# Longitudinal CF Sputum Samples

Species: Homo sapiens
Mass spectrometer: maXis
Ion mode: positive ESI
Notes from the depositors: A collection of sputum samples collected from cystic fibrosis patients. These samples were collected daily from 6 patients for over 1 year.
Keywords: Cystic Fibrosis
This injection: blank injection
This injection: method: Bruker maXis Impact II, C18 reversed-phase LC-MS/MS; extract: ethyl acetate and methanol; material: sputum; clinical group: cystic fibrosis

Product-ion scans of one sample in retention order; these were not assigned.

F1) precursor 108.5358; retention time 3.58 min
[87.0011,35];[87.5045,10];[89.5039,10];[96.0082,9];[98.5118,100];[98.5868,9]

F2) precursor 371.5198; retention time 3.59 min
[166.9055,48];[182.9583,46];[185.9499,31];[201.0067,30];[212.9155,44];[226.9218,30];[229.9231,36];[241.0350,38];[244.9860,36];[248.8967,34];[260.9296,41];[283.9866,43];[285.0014,38];[288.9162,30];[310.9131,30];[311.0099,33];[313.9245,36];[326.9803,54];[331.9511,34];[346.9352,33];[347.1728,49];[348.0283,51];[349.0052,100];[350.8839,39];[351.0185,43];[353.2938,41];[354.1353,33];[354.9680,34];[355.7399,28];[355.9507,33];[359.9865,44]

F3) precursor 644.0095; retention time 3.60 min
[132.9872,7];[210.0639,8];[214.8882,9];[230.9084,7];[246.8936,10];[246.9330,9];[314.9670,12];[320.9953,11];[338.0214,9];[339.9027,15];[387.2029,10];[398.8593,8];[439.9904,7];[440.9261,7];[449.8931,12];[453.4345,8];[464.2329,17];[465.0125,9];[466.8652,11];[490.9298,9];[517.8997,7];[524.7726,8];[532.8945,10];[538.8234,10];[552.3972,9];[569.9205,9];[572.9933,11];[573.4108,8];[584.4834,12];[596.7037,10];[597.4368,11];[602.0283,8];[622.0579,7];[622.5599,10];[624.7850,7];[644.0151,100]

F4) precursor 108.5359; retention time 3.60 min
[87.0077,39];[96.0129,14];[97.5146,9];[98.5121,100];[98.5472,8];[98.6932,8];[98.7288,4]

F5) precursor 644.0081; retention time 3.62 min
[115.0376,47];[127.9992,57];[237.0310,47];[247.0851,52];[290.9379,70];[300.9172,60];[304.9449,37];[338.1109,62];[373.9093,40];[374.9018,65];[386.7756,55];[391.8676,62];[404.8590,55];[407.8232,47];[452.8073,37];[453.0514,42];[458.7207,62];[458.9183,75];[460.9291,50];[517.9880,40];[545.3158,47];[545.8073,47];[546.2095,57];[548.7502,52];[557.2657,42];[561.5075,83];[568.3866,100];[568.8729,72];[572.7838,65];[572.8718,90];[585.8083,42];[601.8872,42];[604.7808,67];[620.7360,78];[627.3253,40];[637.0482,45]

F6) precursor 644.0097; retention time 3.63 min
[83.0241,9];[134.9991,8];[205.9599,8];[254.9933,9];[268.9445,8];[302.9785,13];[303.8623,8];[344.8706,8];[366.9656,7];[390.0215,7];[390.9892,8];[392.0019,12];[392.8345,7];[404.0853,9];[405.1177,5];[443.1205,8];[454.9917,11];[470.1152,7];[471.9747,15];[472.9092,7];[488.4571,8];[497.0354,9];[506.7291,4];[518.0106,5];[527.8253,9];[532.7639,6];[536.7986,9];[566.8502,11];[569.9120,5];[586.8687,7];[594.4833,9];[602.0291,6];[640.9977,11];[641.2263,7];[641.5074,5];[644.0113,100]

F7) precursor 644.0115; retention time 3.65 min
[159.0614,6];[181.0126,9];[209.0338,6];[219.9885,9];[223.0268,10];[224.8965,7];[245.9819,5];[304.8519,13];[322.9529,10];[342.1773,6];[360.1246,8];[381.8930,11];[384.9730,7];[386.8611,7];[391.2165,5];[406.1859,7];[422.8954,5];[444.1921,11];[451.4816,12];[453.0131,7];[457.8914,6];[461.3783,6];[464.9395,7];[486.9959,11];[498.0286,5];[518.5463,7];[567.8549,5];[580.9570,7];[585.9099,6];[608.9357,5];[608.9722,5];[620.7303,11];[622.1610,10];[623.3566,9];[640.9990,6];[644.0071,100]

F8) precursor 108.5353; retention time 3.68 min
[86.0053,33];[87.0046,68];[96.0076,100];[105.0080,33]

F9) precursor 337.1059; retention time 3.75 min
[155.0156,6];[156.9643,7];[180.9897,8];[190.8465,8];[203.1101,9];[214.8312,8];[220.9388,7];[222.0336,6];[225.8625,5];[232.9255,6];[233.0354,11];[263.9799,7];[266.0734,4];[271.9334,9];[272.8631,10];[273.0061,3];[276.9752,7];[280.9702,9];[287.0207,9];[291.9114,7];[292.0500,7];[294.1628,5];[301.0295,6];[317.0195,6];[320.1162,6];[332.2259,5];[333.2358,10];[337.1039,100]

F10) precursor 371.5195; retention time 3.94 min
[133.1008,38];[136.0027,22];[140.0641,36];[192.9734,28];[196.9502,28];[246.8644,60];[248.9616,38];[271.8607,26];[272.9496,50];[275.1537,34];[285.0657,41];[287.2750,24];[289.0537,45];[289.1079,31];[292.9442,31];[297.7242,45];[311.0247,29];[313.0218,59];[316.9819,26];[323.0020,52];[338.0007,48];[338.7512,41];[344.7114,48];[349.0103,100];[352.7368,38];[355.9697,50];[360.0070,48];[369.0207,33]

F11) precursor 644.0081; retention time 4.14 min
[169.9557,9];[214.9039,6];[305.9770,6];[316.9520,8];[318.7626,6];[331.1871,7];[353.0937,6];[356.8985,6];[381.8655,6];[422.8309,6];[440.9566,6];[448.4194,6];[450.9828,9];[458.1428,7];[465.0095,9];[491.4804,10];[491.9688,11];[496.9050,6];[524.5090,8];[525.9066,9];[538.8488,7];[546.7238,7];[550.8589,13];[556.3228,12];[557.8481,9];[560.7839,9];[601.0678,7];[602.0273,9];[602.9258,13];[613.1146,7];[617.9251,9];[622.0272,11];[630.9067,9];[635.9581,6];[642.2509,10];[644.0095,100]

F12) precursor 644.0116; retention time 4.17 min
[97.1008,10];[173.0767,10];[225.0586,8];[284.9221,8];[300.9126,7];[330.9169,7];[342.9432,8];[368.9221,10];[374.9348,7];[394.8098,15];[395.0265,10];[400.9641,13];[407.0287,6];[414.0127,9];[430.4437,11];[430.7717,7];[431.9531,7];[449.8734,10];[456.8438,11];[465.9317,11];[477.8729,6];[488.9072,7];[505.9845,10];[518.0016,7];[531.0344,16];[539.9948,7];[555.2844,7];[560.8773,9];[564.9698,7];[572.9503,8];[595.5365,9];[596.9390,7];[611.4897,6];[622.0225,13];[625.1785,7];[644.0122,100]

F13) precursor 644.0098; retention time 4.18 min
[158.9978,10];[206.9635,6];[293.9827,9];[339.2276,8];[394.9426,4];[416.9017,6];[422.9871,5];[453.9351,6];[465.8827,6];[469.9335,15];[472.2160,4];[477.0794,5];[482.8264,5];[487.8823,7];[495.3871,8];[498.2951,7];[510.9811,6];[511.8095,5];[526.8851,11];[539.9153,8];[552.9833,6];[555.0024,7];[556.8035,8];[558.8351,6];[580.0188,7];[580.7304,12];[582.0011,14];[582.9814,8];[591.2810,16];[597.0123,5];[598.4755,5];[636.0179,5];[640.9916,9];[641.0356,11];[641.2473,9];[644.0003,100]

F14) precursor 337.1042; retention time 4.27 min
[151.0619,7];[173.8923,6];[215.0269,10];[216.0428,8];[239.0353,8];[260.2213,10];[264.0848,6];[266.0056,10];[267.9652,8];[276.0205,8];[289.9973,8];[301.0684,7];[309.8863,10];[313.0151,5];[316.6719,10];[327.9945,8];[332.8512,8];[333.9718,6];[337.1020,100]

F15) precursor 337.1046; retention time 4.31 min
[95.0690,10];[132.9871,5];[133.9316,5];[136.8582,5];[152.0546,7];[186.9116,5];[200.9888,8];[221.1186,4];[240.8734,5];[274.9057,6];[296.0162,6];[297.0058,9];[302.1962,7];[308.8930,8];[312.7962,7];[312.8561,5];[317.0496,8];[331.1970,5];[333.9877,5];[335.1477,5];[335.1914,7];[337.1042,100]

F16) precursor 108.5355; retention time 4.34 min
[77.9987,51];[87.0039,68];[96.0112,100];[99.0197,50]

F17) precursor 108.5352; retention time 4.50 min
[87.0031,100];[95.9244,33];[95.9593,23];[96.0056,84];[96.0950,16]

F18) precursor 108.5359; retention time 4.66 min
[87.2467,4];[95.4788,14];[96.0088,73];[97.2452,7];[98.5118,100]

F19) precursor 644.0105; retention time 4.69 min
[107.9796,10];[143.9971,12];[202.9921,11];[221.2009,10];[230.8854,6];[246.8984,8];[258.7534,8];[272.1174,8];[280.8401,7];[304.9589,6];[306.8991,8];[337.9388,12];[390.9510,10];[426.9420,9];[479.9173,11];[484.8831,9];[493.0739,7];[506.8977,7];[526.7812,12];[530.9260,8];[533.4283,12];[547.1354,7];[559.8525,10];[567.7914,8];[585.5502,18];[588.8896,8];[597.9169,8];[598.5368,8];[608.4425,7];[608.9663,10];[615.8974,8];[640.3850,12];[641.0007,20];[642.0526,8];[642.2485,12];[644.0086,100]

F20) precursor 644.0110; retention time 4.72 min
[113.0221,6];[237.8987,16];[247.9732,9];[257.7448,7];[260.0094,12];[307.9240,7];[308.7213,6];[309.2740,10];[313.9610,5];[320.1214,7];[330.3755,8];[350.0098,5];[361.8913,8];[384.4059,12];[449.9250,9];[455.9608,11];[460.8328,8];[511.0012,9];[523.9581,7];[525.0582,6];[527.0385,9];[530.9554,12];[540.0244,8];[545.8857,6];[550.4269,7];[557.8480,7];[582.9254,7];[592.8604,7];[613.9213,8];[614.0692,6];[619.9691,10];[622.0281,7];[623.7921,9];[624.8683,9];[639.8620,7];[644.0089,100]

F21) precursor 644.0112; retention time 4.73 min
[86.0922,7];[129.1034,7];[141.0191,7];[196.9474,5];[199.1011,8];[279.9062,4];[295.0241,6];[296.9854,6];[314.2015,12];[325.9766,4];[398.9387,6];[406.8939,5];[419.4181,7];[444.7669,9];[467.1122,7];[483.8472,6];[492.0139,7];[497.5169,10];[504.9409,16];[510.8609,7];[517.7324,6];[528.8931,7];[538.4169,7];[540.1691,8];[540.3324,4];[541.9828,14];[602.9026,8];[618.9656,7];[620.9261,7];[622.0663,9];[624.3406,7];[630.5146,5];[640.4055,6];[641.0049,14];[641.1572,6];[644.0061,100]

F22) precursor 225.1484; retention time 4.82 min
[105.0338,8];[142.9578,7];[159.9592,4];[160.9265,7];[160.9614,12];[163.1000,4];[167.1819,7];[170.0931,6];[181.0176,13];[201.9241,6];[225.1492,100]

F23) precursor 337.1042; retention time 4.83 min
[143.0666,5];[148.8994,3];[162.9896,6];[176.1862,5];[184.9516,5];[204.0054,5];[210.0503,2];[222.1049,4];[246.9637,5];[248.9139,3];[257.9443,4];[274.0013,6];[275.9432,5];[289.9178,6];[290.8974,4];[291.9169,5];[292.9200,4];[294.8770,4];[297.1125,6];[300.9802,5];[304.9968,6];[312.9512,4];[337.1060,100]

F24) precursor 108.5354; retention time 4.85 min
[94.0146,78];[96.0103,100]

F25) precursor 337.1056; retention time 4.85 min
[151.0932,8];[195.0199,4];[215.0062,7];[226.0287,10];[227.9725,6];[229.9815,5];[240.0121,3];[246.9910,5];[270.9919,5];[274.9210,10];[289.8781,6];[301.0995,7];[309.8909,5];[316.7175,3];[317.3801,3];[334.9258,4];[335.3496,3];[337.1055,100]

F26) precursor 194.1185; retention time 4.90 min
[138.0774,9];[146.9990,6];[147.1153,9];[151.1418,5];[171.0233,7];[189.0002,7];[190.9664,13];[194.1189,100]

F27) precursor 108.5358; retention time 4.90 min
[87.0040,100];[87.0262,24];[96.0087,44];[99.0115,12];[105.0137,39]

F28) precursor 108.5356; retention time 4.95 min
[86.9943,6];[96.0103,27];[96.5115,5];[97.5133,7];[98.5114,100];[106.4851,7];[106.5204,9]

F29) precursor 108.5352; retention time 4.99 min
[87.0030,52];[96.0108,100];[105.0146,64]

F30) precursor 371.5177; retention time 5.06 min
[129.0567,45];[134.9986,45];[161.0093,55];[193.0956,52];[250.9354,43];[271.9320,38];[295.0052,31];[305.9306,57];[306.8315,64];[315.0540,62];[319.9958,43];[320.1361,45];[327.1270,43];[327.1640,31];[330.9557,71];[330.9902,86];[331.9362,48];[332.9972,62];[335.7718,69];[338.2201,81];[339.0068,60];[341.1497,52];[347.9959,57];[348.6855,79];[348.9990,62];[349.9252,33];[349.9970,64];[353.9626,81];[355.0373,31];[358.0125,43];[360.0153,100];[369.1696,29]

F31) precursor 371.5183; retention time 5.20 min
[147.1114,82];[155.0137,84];[207.9604,55];[229.9255,42];[239.9833,76];[242.9447,47];[266.9218,79];[270.9198,42];[271.9717,68];[279.9798,74];[280.9802,45];[281.1439,45];[285.0398,47];[295.9718,66];[296.0271,34];[297.9908,71];[299.7160,58];[328.0165,63];[328.9974,82];[330.3830,87];[332.8772,74];[348.7404,68];[350.9250,95];[352.4034,37];[354.0186,34];[355.9473,63];[357.8358,58];[358.0073,47];[369.1313,100]

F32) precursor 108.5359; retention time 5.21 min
[85.9953,37];[87.0013,100];[96.0079,53]

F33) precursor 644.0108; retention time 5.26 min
[214.8796,5];[225.9603,7];[230.9707,8];[251.8912,12];[274.9333,6];[321.9443,13];[327.9326,7];[354.9185,6];[368.8832,7];[376.9901,8];[394.9394,8];[406.7948,10];[411.9918,6];[446.8433,6];[452.2338,7];[457.9943,6];[508.7427,5];[520.9565,8];[524.9751,6];[529.8816,5];[546.6882,6];[556.2275,10];[557.0118,5];[562.2568,12];[582.8710,5];[586.8450,6];[590.0231,5];[600.8370,7];[602.6156,6];[605.0552,9];[608.3704,5];[613.7390,7];[618.9888,5];[631.0050,7];[642.3250,5];[644.0128,100]

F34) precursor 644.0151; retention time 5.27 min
[177.1040,9];[233.0632,7];[235.0641,8];[254.8755,6];[278.1743,10];[329.0186,9];[334.0868,8];[345.2299,9];[352.9048,4];[353.1226,7];[379.9191,4];[388.0249,7];[396.3404,5];[400.1295,6];[402.4179,6];[432.9053,8];[447.8848,4];[451.2298,9];[472.0435,4];[473.9619,5];[478.9199,5];[500.9661,5];[518.7693,5];[530.9595,7];[550.9410,5];[552.8887,5];[559.3661,6];[562.0880,5];[573.8458,5];[591.5120,7];[596.4353,8];[621.1679,5];[624.7338,4];[638.8121,7];[641.6434,8];[644.0131,100]

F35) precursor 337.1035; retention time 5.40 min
[143.0018,5];[146.8496,6];[171.9779,9];[202.1037,4];[246.9025,6];[248.8914,3];[261.0187,7];[262.8951,5];[275.0309,4];[285.1872,4];[285.9423,7];[287.0489,7];[289.2139,6];[289.8611,4];[291.9008,8];[308.0385,8];[318.0728,8];[318.1086,5];[321.3082,10];[331.2138,4];[335.0060,3];[337.1028,100]

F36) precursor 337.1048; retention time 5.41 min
[89.0620,8];[145.0492,7];[174.9331,4];[181.0453,6];[185.0436,5];[188.9444,7];[195.0933,4];[200.9953,6];[201.0384,7];[220.0220,5];[221.0979,4];[281.8615,4];[297.0090,5];[299.1745,12];[305.2430,10];[309.1036,4];[314.8928,4];[335.1363,6];[337.1069,100]

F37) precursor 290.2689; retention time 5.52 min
[164.9288,3];[166.9104,3];[174.1039,3];[189.0087,6];[228.1581,4];[228.9932,2];[237.0185,3];[241.0213,3];[242.2491,17];[242.8126,2];[243.2471,4];[245.1472,3];[245.9234,2];[253.1776,3];[271.0141,3];[271.0636,4];[286.8799,2];[290.2695,100]

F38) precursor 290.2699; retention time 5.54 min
[83.0222,11];[99.0801,7];[122.0854,8];[176.2264,11];[178.9400,12];[198.9523,8];[216.9061,9];[218.8720,7];[221.0173,8];[222.0173,11];[237.0433,10];[242.2507,32];[258.9751,4];[265.0258,6];[267.0422,16];[267.9416,7];[272.2386,9];[272.9394,5];[273.0057,10];[283.0869,5];[287.9633,6];[288.2574,6];[288.3448,8];[290.2696,100]

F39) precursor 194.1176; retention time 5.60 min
[124.0346,14];[125.9859,9];[132.8917,6];[133.9835,10];[135.0415,25];[136.0402,9];[136.9278,12];[138.0677,11];[157.0023,9];[170.9912,10];[173.0640,9];[185.8599,13];[191.0222,12];[194.1162,100]

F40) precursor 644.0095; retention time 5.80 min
[125.1269,10];[186.1698,10];[195.1144,7];[226.0808,8];[232.8597,8];[270.1649,14];[289.9961,8];[293.2044,8];[337.1073,17];[354.8462,8];[358.8305,8];[364.9135,9];[384.2302,8];[409.8915,7];[431.9466,13];[441.0077,8];[445.0927,9];[450.8670,10];[460.7985,7];[473.0154,7];[499.1433,9];[515.4329,8];[533.9166,9];[538.8425,7];[546.8105,8];[550.3055,8];[565.8840,9];[575.0847,8];[575.8436,8];[581.9401,10];[591.5381,13];[597.0354,9];[602.8286,8];[620.3307,11];[620.8666,8];[644.0114,100]
